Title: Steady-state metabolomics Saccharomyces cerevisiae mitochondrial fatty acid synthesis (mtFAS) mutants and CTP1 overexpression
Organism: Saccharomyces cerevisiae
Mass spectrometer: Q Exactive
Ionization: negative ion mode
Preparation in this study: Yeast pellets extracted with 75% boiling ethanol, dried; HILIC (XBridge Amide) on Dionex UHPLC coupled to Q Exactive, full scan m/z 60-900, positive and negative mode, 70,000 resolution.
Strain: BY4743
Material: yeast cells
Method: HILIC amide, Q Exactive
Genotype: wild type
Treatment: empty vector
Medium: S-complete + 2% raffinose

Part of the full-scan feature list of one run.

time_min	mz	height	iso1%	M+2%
11.46	316.116	7.2e6	11	-
11.46	175.061	9.2e6	-	-
11.47	83.025	4.9e6	-	-
11.48	129.039	6.2e6	-	-
11.50	113.036	5.2e6	-	-
11.51	109.041	9.2e6	-	-
11.53	109.041	9.8e6	-	-
11.53	134.036	4.1e6	9	-
11.53	131.047	3.8e6	-	-
11.53	130.041	7.9e6	-	-
11.56	134.036	4.0e6	-	-
11.56	90.010	2.9e6	-	-
11.58	175.061	1.5e7	7	-
11.58	98.025	6.5e6	6	-
11.63	130.041	1.1e7	-	-
11.63	91.030	9.5e6	-	-
11.63	120.057	7.9e6	-	-
11.63	157.052	6.7e6	9	6
11.63	159.068	4.9e6	-	-
11.63	116.026	3.2e6	6	-
11.63	156.057	2.8e6	8	22
11.65	96.960	5.6e6	-	-
11.65	131.083	5.2e6	-	-
11.65	131.047	3.8e6	-	-
11.68	109.041	9.9e6	6	-
11.68	171.068	7.7e6	-	-
11.68	145.052	7.1e6	-	-
11.68	148.052	5.9e6	-	-
11.68	118.041	5.5e6	-	-
11.68	83.025	5.2e6	4	-
11.68	134.036	4.8e6	-	-
11.68	136.052	3.9e6	10	-
11.68	163.063	3.7e6	-	-
11.68	124.052	3.6e6	-	-
11.68	122.036	3.6e6	-	-
11.68	162.067	3.1e6	-	-
11.68	133.052	3.1e6	-	-
11.68	146.073	3.0e6	-	-
11.68	147.068	2.9e6	-	-
11.68	160.052	2.9e6	-	-
11.68	107.025	2.8e6	-	-
11.68	186.079	2.8e6	-	-
11.68	92.026	2.8e6	-	-
11.69	131.046	3.5e6	6	72
11.69	137.036	5.0e6	-	-
11.69	93.046	4.2e6	-	-
11.70	85.004	3.6e6	-	-
11.71	133.014	1.6e7	5	-
11.71	175.061	8.0e6	11	-
11.71	214.049	3.9e6	-	-
11.71	131.047	3.4e6	-	-
11.71	117.020	3.2e6	-	-
11.75	132.057	1.3e7	-	-
11.75	130.041	1.3e7	13	-
11.75	176.998	7.3e6	-	-
11.75	131.037	6.7e6	-	-
11.75	105.046	6.6e6	7	-
11.75	83.025	5.7e6	-	-
11.75	144.057	5.1e6	-	-
11.75	121.041	3.7e6	-	-
11.75	150.067	3.5e6	-	-
11.75	133.041	3.0e6	-	-
11.75	146.036	2.9e6	-	-
11.76	174.938	1.0e7	-	-
11.77	83.025	4.4e6	-	-
11.78	133.014	6.3e6	-	-
11.79	174.937	1.7e7	-	-
11.79	116.929	6.2e6	-	-
11.79	79.957	4.6e6	-	-
11.79	196.885	3.5e6	-	-
11.82	128.040	6.8e6	-	-
11.82	91.030	4.4e6	-	-
11.82	174.938	1.3e7	-	-
11.82	79.957	5.6e6	-	-
11.82	403.555	4.9e6	12	-
11.83	138.971	8.9e6	-	-
11.84	130.041	3.9e6	18	-
11.84	85.004	3.0e6	-	-
11.85	79.957	5.0e6	-	-
11.86	259.839	4.6e6	-	-
11.88	194.937	2.8e6	-	-
11.89	97.960	5.5e6	-	-
11.91	194.937	2.9e6	-	-
11.92	79.957	7.7e6	-	-
11.92	161.046	3.8e6	-	-
11.93	128.040	5.4e6	-	-
11.94	154.062	5.2e6	-	-
11.95	97.960	7.3e6	-	-
11.97	79.957	8.9e6	-	-
11.98	128.040	4.1e6	-	-
11.99	161.046	3.3e6	-	-
12.01	97.960	7.5e6	-	-
12.02	194.938	3.8e6	-	-
12.04	194.937	4.4e6	-	-
12.06	97.960	9.8e6	-	-
12.07	776.576	1.4e7	-	-
12.07	508.723	3.5e6	-	-
12.08	128.040	4.8e6	-	-
12.09	79.957	1.3e7	-	-
12.09	370.803	7.8e6	-	-
12.10	912.500	5.0e6	-	-
12.12	408.759	1.0e7	-	-
12.12	778.574	9.5e6	-	-
12.12	544.683	1.0e7	-	-
12.12	644.648	4.2e6	-	-
12.13	128.040	4.4e6	-	-
12.14	504.747	3.2e6	-	-
12.15	642.650	1.8e7	-	-
12.15	484.671	5.2e6	-	-
12.15	582.638	4.6e6	-	-
12.15	716.565	4.1e6	-	-
12.15	618.597	4.2e6	-	-
12.16	97.960	9.1e6	-	-
12.16	194.937	5.9e6	-	-
12.17	482.674	9.9e6	-	-
12.17	406.772	5.5e6	-	-
12.17	680.606	3.8e6	-	-
12.18	97.960	1.1e7	-	-
12.18	446.715	9.7e6	-	-
12.18	270.839	1.9e7	-	-
12.18	310.792	1.1e7	-	-
12.18	330.870	1.0e7	-	-
12.18	233.883	4.6e6	-	-
12.19	580.640	8.2e6	-	-
12.19	678.608	7.1e6	-	-
12.19	914.498	4.2e6	-	-
12.19	272.837	3.7e6	-	-
12.19	780.571	2.9e6	-	-
12.20	234.888	3.2e6	-	-
12.21	644.030	3.9e6	28	-
12.22	506.726	1.9e7	-	-
12.23	98.965	1.3e7	-	-
12.23	196.923	1.3e7	-	-
12.23	347.059	9.1e6	-	-
12.24	79.957	1.6e7	-	-
12.24	607.078	9.8e6	-	-
12.24	176.917	7.1e6	-	-
12.24	195.927	2.9e6	-	-
12.25	715.870	3.3e6	19	38
12.26	259.839	4.4e6	-	-
12.28	481.978	8.6e6	13	-
12.28	174.937	4.4e6	-	-
12.28	196.885	2.9e6	-	-
12.29	202.072	4.0e6	-	-
12.29	113.025	3.0e6	-	-
12.29	116.929	3.2e6	-	-
12.30	519.935	2.9e6	-	-
12.30	458.950	3.9e6	14	16
12.31	128.039	6.9e6	7	-
12.31	415.066	2.8e6	-	-
12.31	396.037	4.4e6	-	-
12.31	78.959	2.8e6	-	-
12.32	326.979	3.6e6	-	-
12.32	558.113	5.6e6	-	-
12.33	156.991	7.7e6	6	-
12.33	134.047	1.8e7	-	-
12.33	134.916	3.6e6	-	-
12.34	268.916	3.3e6	12	-
12.34	259.013	2.9e6	-	-
12.34	298.069	7.2e6	11	-
12.34	360.984	7.0e6	-	-
12.34	542.085	5.6e6	19	8
12.35	493.026	3.6e6	17	-
12.36	603.004	1.5e7	18	-
12.36	647.065	1.2e7	21	-
12.36	670.092	3.8e6	27	5
12.36	445.981	9.1e6	19	5
12.39	175.061	6.2e6	8	-
12.39	128.039	7.9e6	-	-
12.40	133.015	1.3e7	-	-
12.40	154.062	9.6e6	-	-
12.40	444.118	7.3e6	-	-
12.40	132.030	6.9e6	6	-
12.40	146.046	5.4e6	-	-
12.40	115.004	4.5e6	-	-
12.40	306.076	3.4e6	10	-
12.40	203.067	3.2e6	9	-
12.41	78.959	1.2e7	-	-
12.41	441.034	7.1e6	21	5
12.42	333.059	1.0e7	13	4
12.43	511.106	2.9e6	19	-
12.43	300.049	8.6e6	10	-
12.43	578.009	4.2e6	-	-
12.43	665.145	3.6e6	29	10
12.44	277.033	2.9e6	-	-
12.44	688.172	5.3e6	-	-
12.45	721.181	6.5e6	-	-
12.45	460.146	5.5e6	28	-
12.45	542.059	3.6e6	-	-
12.46	272.000	1.9e7	-	-
12.47	541.057	1.2e7	-	-
12.47	662.102	1.1e7	23	-
12.47	1004.219	5.9e6	40	16
12.47	477.042	3.3e6	-	-
12.47	760.079	1.2e7	24	-
12.47	558.124	6.9e6	-	-
12.47	441.073	3.7e6	-	-
12.48	442.156	1.7e7	-	-
12.48	439.098	6.8e6	-	-
12.48	782.060	2.8e6	-	-
